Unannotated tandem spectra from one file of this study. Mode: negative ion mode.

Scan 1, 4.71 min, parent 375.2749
[73.029,73]
[375.275,100]

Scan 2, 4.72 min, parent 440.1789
[439.176,100]
[440.179,30]

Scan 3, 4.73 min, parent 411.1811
[411.181,100]

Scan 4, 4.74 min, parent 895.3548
[113.024,3]
[237.128,2]
[293.155,5]
[351.197,19]
[369.207,5]
[395.187,18]
[439.177,100]

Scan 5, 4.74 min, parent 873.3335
[211.149,5]
[251.145,3]
[255.139,20]
[267.176,11]
[311.166,6]
[355.156,100]
[373.164,45]
[417.155,27]

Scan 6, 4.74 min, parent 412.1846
[411.181,100]
[412.185,27]

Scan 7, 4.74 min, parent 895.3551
[237.129,3]
[293.155,5]
[295.170,2]
[351.197,21]
[369.207,5]
[395.187,19]
[439.177,100]

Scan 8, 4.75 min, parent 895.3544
[113.025,8]
[237.128,9]
[293.154,8]
[351.197,50]
[369.208,18]
[395.186,50]
[439.176,100]

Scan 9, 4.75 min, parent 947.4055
[491.229,100]
[492.232,29]
[493.234,4]
[873.333,57]
[874.336,27]
[875.339,9]
[876.341,2]
[895.354,15]
[896.357,9]
[897.364,2]
[947.406,15]

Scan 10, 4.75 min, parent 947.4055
[87.009,26]
[491.229,100]

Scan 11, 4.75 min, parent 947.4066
[87.009,11]
[491.229,100]

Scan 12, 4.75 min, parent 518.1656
[61.988,100]
[518.164,3]

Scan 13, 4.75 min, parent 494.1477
[426.969,12]
[494.150,100]

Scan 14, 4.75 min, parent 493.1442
[59.013,1]
[87.009,3]
[451.235,2]
[493.148,100]

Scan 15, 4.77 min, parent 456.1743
[367.191,5]
[449.218,34]
[450.221,9]
[456.174,100]

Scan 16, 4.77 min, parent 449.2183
[449.218,100]

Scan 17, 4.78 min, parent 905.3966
[449.218,3]
[501.177,100]
[502.180,30]
[503.182,6]

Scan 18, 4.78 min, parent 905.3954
[87.009,10]
[449.218,100]

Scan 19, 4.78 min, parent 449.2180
[59.014,60]
[87.009,74]
[449.215,100]

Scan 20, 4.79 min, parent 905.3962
[449.218,100]

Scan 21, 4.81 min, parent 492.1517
[491.148,100]
[492.152,28]

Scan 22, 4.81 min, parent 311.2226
[311.223,100]

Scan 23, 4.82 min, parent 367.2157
[367.216,100]

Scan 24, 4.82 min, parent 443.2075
[443.208,100]

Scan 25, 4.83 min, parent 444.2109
[443.208,100]
[444.211,29]

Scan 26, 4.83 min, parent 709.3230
[209.155,100]
[253.145,80]

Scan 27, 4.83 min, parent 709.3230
[209.155,38]
[210.158,5]
[253.144,51]
[254.148,9]
[709.323,100]

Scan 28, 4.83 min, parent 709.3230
[209.155,85]
[253.145,100]
[709.324,9]

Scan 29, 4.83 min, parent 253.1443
[209.155,100]
[253.145,9]

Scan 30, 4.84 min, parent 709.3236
[209.155,82]
[253.145,100]
[709.324,9]
